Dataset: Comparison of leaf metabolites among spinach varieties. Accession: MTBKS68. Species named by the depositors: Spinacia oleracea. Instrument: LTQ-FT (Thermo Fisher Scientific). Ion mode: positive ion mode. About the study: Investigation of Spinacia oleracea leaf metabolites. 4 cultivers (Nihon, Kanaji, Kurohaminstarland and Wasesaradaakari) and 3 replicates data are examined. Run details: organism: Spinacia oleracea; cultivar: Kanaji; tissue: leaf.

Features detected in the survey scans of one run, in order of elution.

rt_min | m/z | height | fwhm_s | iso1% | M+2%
34.45 | 1140.654 | 8.9e3 | 22 | - | -
34.49 | 304.641 | 8.6e3 | 183 | - | -
34.53 | 235.177 | 1.8e4 | 70 | - | -
34.53 | 394.323 | 8.0e3 | 17 | - | -
34.53 | 359.076 | 7.6e3 | 37 | - | -
34.53 | 810.447 | 6.0e3 | 101 | - | -
34.53 | 405.460 | 5.0e3 | 22 | - | -
34.56 | 249.206 | 1.3e4 | 30 | - | -
34.60 | 612.207 | 1.7e4 | 45 | - | -
34.60 | 224.185 | 1.3e4 | 11 | - | -
34.60 | 759.590 | 8.7e3 | 28 | - | -
34.64 | 1004.572 | 3.3e4 | 56 | - | -
34.64 | 611.287 | 2.3e4 | 237 | - | -
34.64 | 376.029 | 2.0e4 | 425 | - | -
34.64 | 609.263 | 1.9e4 | 24 | 26 | -
34.64 | 714.550 | 1.5e4 | 132 | - | -
34.64 | 540.600 | 5.2e3 | 22 | - | -
34.67 | 681.144 | 2.4e4 | 15 | - | -
34.67 | 1276.918 | 2.0e4 | 26 | 114 | -
34.71 | 236.184 | 3.8e4 | 20 | - | -
34.71 | 1276.670 | 1.9e4 | 13 | 174 | -
34.71 | 843.454 | 1.1e4 | 20 | - | -
34.71 | 818.412 | 7.5e3 | 45 | - | -
34.71 | 553.595 | 7.3e3 | 26 | - | -
34.74 | 1005.073 | 9.8e3 | 26 | - | -
34.78 | 1277.668 | 1.4e4 | 13 | - | -
34.82 | 142.097 | 2.2e4 | 32 | - | -
34.89 | 379.038 | 2.8e4 | 15 | - | -
34.89 | 143.118 | 8.9e3 | 47 | - | -
34.93 | 810.433 | 7.8e3 | 26 | - | -
34.96 | 609.261 | 1.2e4 | 36 | - | -
34.96 | 394.327 | 1.1e4 | 40 | - | -
34.96 | 551.351 | 7.5e3 | 58 | - | -
34.96 | 379.276 | 7.2e3 | 19 | - | -
35.03 | 382.029 | 1.0e4 | 74 | - | -
35.07 | 266.232 | 3.4e4 | 47 | - | -
35.07 | 236.184 | 3.2e4 | 19 | - | -
35.07 | 810.935 | 7.9e3 | 30 | - | -
35.07 | 379.787 | 6.9e3 | 31 | - | -
35.10 | 469.353 | 4.4e4 | 19 | 46 | -
35.10 | 612.207 | 1.9e4 | 15 | - | -
35.10 | 932.630 | 1.0e4 | 23 | - | -
35.10 | 394.312 | 4.3e3 | 17 | - | -
35.14 | 1120.726 | 1.3e4 | 15 | - | -
35.14 | 249.206 | 1.0e4 | 10 | - | -
35.14 | 610.304 | 4.6e3 | 27 | - | -
35.17 | 617.419 | 3.9e4 | 14 | 44 | -
35.17 | 1132.737 | 1.3e4 | 31 | - | -
35.17 | 394.318 | 8.4e3 | 23 | - | -
35.20 | 142.097 | 1.9e4 | 21 | - | -
35.20 | 224.185 | 9.5e3 | 50 | - | -
35.24 | 266.232 | 2.8e4 | 17 | - | -
35.24 | 188.019 | 7.6e3 | 29 | - | -
35.24 | 380.039 | 5.0e3 | 29 | - | -
35.34 | 759.589 | 9.3e3 | 19 | - | -
35.38 | 570.325 | 5.7e3 | 16 | - | -
35.41 | 377.041 | 3.9e4 | 48 | - | -
35.45 | 249.206 | 1.3e4 | 16 | - | -
35.48 | 914.510 | 2.3e4 | 10 | - | -
35.51 | 143.118 | 8.0e3 | 29 | - | -
35.62 | 378.042 | 5.5e3 | 35 | - | -
35.62 | 379.279 | 4.4e3 | 21 | - | -
35.65 | 379.038 | 2.7e4 | 46 | - | -
35.65 | 304.636 | 4.7e3 | 19 | - | -
35.69 | 826.422 | 4.6e4 | 17 | 45 | -
35.69 | 583.255 | 1.1e4 | 10 | - | -
35.69 | 198.185 | 7.4e3 | 78 | - | -
35.69 | 376.045 | 6.9e3 | 21 | - | -
35.72 | 809.359 | 1.0e4 | 19 | - | -
35.72 | 280.248 | 7.9e3 | 29 | - | -
35.72 | 826.384 | 5.7e3 | 19 | - | -
35.72 | 189.018 | 5.0e3 | 13 | - | -
35.72 | 736.468 | 3.8e3 | 21 | - | -
35.76 | 840.401 | 3.6e4 | 17 | 51 | -
35.76 | 381.035 | 1.2e4 | 23 | - | -
35.76 | 394.326 | 6.3e3 | 13 | - | -
35.79 | 540.600 | 6.9e3 | 46 | - | -
35.79 | 760.544 | 6.0e3 | 11 | - | -
35.79 | 812.415 | 4.7e3 | 23 | - | -
35.83 | 236.184 | 3.2e4 | 25 | - | -
35.83 | 1102.698 | 2.2e4 | 179 | - | -
35.86 | 249.206 | 1.6e4 | 27 | - | -
35.86 | 380.023 | 6.5e3 | 27 | - | -
35.86 | 142.098 | 5.2e3 | 17 | - | -
35.86 | 359.076 | 4.7e3 | 33 | - | -
35.90 | 1092.004 | 4.5e3 | 13 | - | -
35.93 | 1101.803 | 2.1e4 | 13 | - | -
35.93 | 1101.551 | 1.8e4 | 13 | 85 | -
35.93 | 607.264 | 1.2e4 | 53 | - | -
35.93 | 188.019 | 8.7e3 | 19 | - | -
35.97 | 659.363 | 4.6e4 | 10 | - | -
35.97 | 1091.814 | 4.0e4 | 17 | - | -
35.97 | 1456.082 | 3.0e4 | 17 | - | -
35.97 | 1456.416 | 2.9e4 | 13 | - | -
35.97 | 1455.747 | 2.4e4 | 15 | 76 | -
36.00 | 677.350 | 2.0e4 | 8 | - | -
36.00 | 515.321 | 1.6e4 | 8 | - | -
36.00 | 1102.306 | 1.3e4 | 13 | - | -
36.00 | 188.019 | 8.9e3 | 10 | - | -
36.04 | 142.097 | 2.2e4 | 60 | - | -
